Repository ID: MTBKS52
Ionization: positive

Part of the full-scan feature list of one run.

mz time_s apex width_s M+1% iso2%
246.858 1144 6.1e0 4 - -
147.046 1144 6.1e0 4 - -
136.962 1144 5.1e0 6 - -
221.055 1145 8.1e0 2 - -
223.995 1145 4.1e0 4 - -
570.704 1145 2.0e0 4 - -
130.971 1146 5.4e1 4 - -
149.970 1146 7.7e0 6 - -
102.088 1146 4.6e0 6 - -
101.045 1146 1.0e1 5 - -
100.944 1146 6.3e0 7 - -
340.856 1146 3.0e0 4 - -
213.925 1147 2.2e0 4 - -
159.978 1147 1.1e1 3 - -
171.158 1147 4.1e0 4 - -
380.853 1147 2.0e0 4 - -
114.988 1148 7.1e0 8 - -
291.830 1148 4.1e0 2 - -
101.039 1148 5.6e0 6 - -
175.052 1148 5.1e0 4 - -
241.885 1149 1.1e1 3 - -
107.951 1150 2.9e1 7 - -
105.948 1150 6.1e0 4 - -
183.980 1150 5.1e0 4 - -
142.804 1150 2.0e0 4 - -
118.945 1151 5.9e1 7 3 -
159.966 1151 2.0e1 4 - -
117.954 1151 1.2e1 5 - -
156.967 1152 1.4e1 6 - -
304.883 1152 6.5e0 5 - -
407.872 1153 2.0e0 6 - -
157.034 1153 7.1e0 5 - -
135.944 1154 4.5e1 3 - -
186.959 1155 5.1e1 5 - -
142.964 1155 2.9e1 6 - -
146.941 1155 2.8e1 4 - -
107.951 1155 2.2e1 5 - -
408.801 1155 7.1e0 5 - -
412.770 1155 5.1e0 3 - -
338.838 1155 1.6e1 7 - -
118.942 1156 4.9e1 6 - -
128.950 1156 2.6e1 5 - -
135.949 1156 4.9e1 4 - -
275.887 1156 1.0e1 4 - -
259.838 1158 4.1e0 3 - -
120.033 1160 2.0e0 4 - -
139.965 1160 1.9e1 7 - -
260.897 1161 4.1e0 4 - -
117.942 1161 2.8e1 7 - -
106.994 1161 1.2e1 6 - -
147.053 1161 5.1e0 5 - -
458.799 1162 3.0e0 4 - -
176.963 1165 3.0e0 4 - -
102.090 1165 6.9e0 5 - -
